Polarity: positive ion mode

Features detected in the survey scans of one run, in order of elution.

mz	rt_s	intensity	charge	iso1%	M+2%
482.408	799	1.3e1	-	-	-
117.961	800	9.1e0	-	-	-
243.889	800	4.5e1	-	-	-
142.991	800	2.1e1	-	-	-
340.356	800	8.1e0	-	-	-
145.954	802	2.6e1	-	-	-
337.273	802	3.1e1	-	-	-
100.011	803	2.0e1	-	-	-
165.986	803	2.1e1	-	-	-
101.508	804	1.3e1	-	-	-
438.383	804	8.1e0	-	-	-
223.988	804	2.1e1	-	-	-
146.980	804	7.9e0	-	-	-
140.997	805	4.4e1	-	-	-
145.960	805	2.7e1	-	-	-
178.989	805	1.0e1	-	-	-
113.965	805	2.9e1	-	-	-
144.982	805	1.4e1	-	-	-
137.967	806	1.6e1	-	-	-
149.023	806	1.1e1	-	-	-
182.965	807	3.0e1	-	-	-
141.989	807	2.4e1	-	-	-
483.284	807	1.9e1	-	-	-
110.019	809	3.7e1	-	-	-
165.992	809	2.3e1	-	-	-
163.984	809	9.1e0	-	-	-
141.961	809	4.7e1	-	-	-
186.972	809	4.1e1	-	-	-
117.956	809	1.3e1	-	-	-
111.975	810	1.0e1	-	-	-
245.881	810	2.4e1	-	-	-
142.990	810	2.0e1	-	-	-
578.192	810	1.3e1	-	-	-
491.288	810	9.1e0	-	-	-
165.987	811	2.6e1	-	-	-
101.071	811	2.0e1	-	-	-
541.200	811	1.5e1	-	-	-
241.886	811	4.1e1	-	-	-
141.985	811	4.1e1	-	-	-
270.102	811	2.3e1	-	-	-
114.015	812	1.0e1	-	-	-
145.957	812	2.7e1	-	-	-
102.089	812	9.1e0	-	-	-
483.276	813	2.1e1	-	-	-
101.075	813	1.7e1	-	-	-
101.011	813	1.7e1	-	-	-
101.506	813	1.4e1	-	-	-
482.402	813	1.1e1	-	-	-
158.964	814	2.9e1	-	-	-
284.914	814	1.8e1	-	-	-
159.966	814	8.1e0	-	-	-
447.255	814	4.4e1	-	-	-
117.961	814	1.4e1	-	-	-
125.970	814	1.1e1	-	-	-
115.966	815	3.5e1	-	-	-
256.913	815	1.5e1	-	-	-
312.262	815	3.0e1	-	-	-
271.097	815	9.1e0	-	-	-
834.617	815	8.1e0	-	-	-
183.957	816	9.3e0	-	-	-
337.275	816	1.7e1	-	-	-
114.974	816	8.1e0	-	-	-
114.018	817	1.4e1	-	-	-
505.254	817	2.5e1	1	28	-
304.980	817	9.1e0	-	-	-
140.996	818	4.7e1	-	-	-
447.246	818	3.7e1	-	-	-
241.887	818	2.7e1	-	-	-
286.915	818	1.1e1	-	-	-
112.518	819	3.4e1	-	-	-
115.964	819	2.9e1	-	-	-
144.983	819	1.2e1	-	-	-
245.884	820	2.3e1	-	-	-
142.992	820	2.2e1	-	-	-
483.271	820	2.5e1	-	-	-
244.889	820	1.6e1	-	-	-
536.185	820	1.1e1	-	-	-
100.958	821	1.1e1	-	-	-
447.252	821	4.5e1	-	-	-
466.267	821	1.5e1	-	-	-
163.980	821	8.0e0	-	-	-
182.969	822	5.1e1	-	-	-
156.990	822	1.3e1	-	-	-
183.963	822	9.1e0	-	-	-
140.992	822	5.1e1	-	-	-
125.970	822	9.1e0	-	-	-
377.327	822	8.1e0	-	-	-
165.991	823	2.2e1	-	-	-
795.545	823	1.0e1	-	-	-
145.955	823	2.6e1	-	-	-
466.431	823	9.2e0	-	-	-
182.194	824	8.1e0	-	-	-
506.251	824	1.0e1	-	-	-
491.294	824	9.1e0	-	-	-
110.016	825	2.7e1	-	-	-
167.990	825	1.0e1	-	-	-
539.196	826	4.3e1	-	-	-
158.958	826	1.5e1	-	-	-
302.980	826	2.3e1	-	-	-
512.410	826	1.1e1	-	-	-
243.889	827	5.1e1	-	-	-
186.977	827	4.1e1	-	-	-
243.883	828	4.4e1	-	-	-
482.412	828	1.2e1	-	-	-
270.096	829	2.5e1	-	-	-
639.148	829	9.1e0	-	-	-
115.968	829	3.4e1	-	-	-
100.962	829	8.1e0	-	-	-
161.978	829	8.1e0	-	-	-
101.510	830	1.5e1	-	-	-
564.554	830	9.1e0	-	-	-
223.993	830	3.2e1	-	-	-
580.563	830	8.5e0	-	-	-
241.886	831	3.4e1	-	-	-
429.316	831	1.3e1	-	-	-
245.883	832	2.5e1	-	-	-
422.386	832	1.1e1	-	-	-
102.124	832	9.2e0	-	-	-
115.964	833	3.0e1	-	-	-
746.549	833	1.8e1	-	-	-
438.396	833	1.0e1	-	-	-
385.304	833	1.0e1	-	-	-
142.985	834	1.6e1	-	-	-
614.503	834	1.7e1	-	-	-
452.402	834	1.0e1	-	-	-
337.266	835	9.1e0	-	-	-
102.094	835	8.1e0	-	-	-
110.017	835	3.1e1	-	-	-
141.956	835	3.1e1	-	-	-
101.508	835	1.4e1	-	-	-
112.517	836	5.3e1	-	-	-
245.879	836	2.9e1	-	-	-
137.967	836	1.1e1	-	-	-
658.501	836	9.1e0	-	-	-
101.011	836	1.7e1	-	-	-
242.882	836	8.1e0	-	-	-
256.916	837	1.6e1	-	-	-
466.421	837	1.0e1	-	-	-
182.190	837	9.1e0	-	-	-
100.958	837	1.2e1	-	-	-
140.959	837	1.2e1	-	-	-
117.962	838	1.8e1	-	-	-
114.019	838	1.1e1	-	-	-
604.583	839	7.5e0	-	-	-
137.958	840	1.3e1	-	-	-
538.529	840	8.1e0	-	-	-
165.987	840	2.2e1	-	-	-
141.957	841	3.1e1	-	-	-
284.912	841	2.8e1	-	-	-
113.966	841	2.4e1	-	-	-
795.533	842	1.6e1	-	-	-
156.994	842	1.2e1	-	-	-
110.969	842	8.1e0	-	-	-
113.016	843	3.9e1	-	-	-
144.982	843	1.6e1	-	-	-
526.445	843	8.6e0	-	-	-
538.521	843	8.1e0	-	-	-
245.880	843	2.3e1	-	-	-
790.582	843	1.2e1	-	-	-
186.979	844	4.7e1	-	-	-
114.019	844	1.2e1	-	-	-
440.438	844	8.9e0	-	-	-
145.957	845	3.2e1	-	-	-
110.019	845	2.5e1	-	-	-
707.486	845	1.0e1	-	-	-
338.343	845	1.2e1	-	-	-
178.988	846	1.2e1	-	-	-
790.603	846	1.2e1	-	-	-
394.352	846	8.1e0	-	-	-
186.983	847	3.4e1	-	-	-
113.965	847	1.9e1	-	-	-
527.448	847	8.1e0	-	-	-
156.987	847	1.2e1	-	-	-
182.968	848	4.4e1	1	21	-
158.962	848	1.7e1	-	-	-
487.362	848	1.2e1	-	-	-
279.237	848	1.1e1	-	-	-
223.989	849	3.4e1	-	-	-
101.507	849	1.4e1	-	-	-
137.969	849	1.1e1	-	-	-
663.485	849	1.0e1	-	-	-
480.436	849	9.1e0	-	-	-
102.091	850	9.1e0	-	-	-
115.967	850	3.1e1	-	-	-
438.393	851	1.2e1	-	-	-
284.912	852	2.8e1	-	-	-
256.919	852	2.0e1	-	-	-
490.451	852	1.0e1	-	-	-
443.339	852	9.1e0	-	-	-
112.518	852	4.5e1	-	-	-
103.954	852	9.1e0	-	-	-
272.885	852	9.1e0	-	-	-
147.960	852	7.7e0	-	-	-
286.908	853	2.0e1	-	-	-
506.449	853	1.1e1	-	-	-
115.963	854	2.9e1	-	-	-
144.985	854	1.6e1	-	-	-
241.887	854	3.3e1	-	-	-
100.012	854	2.9e1	-	-	-
101.072	854	2.6e1	-	-	-
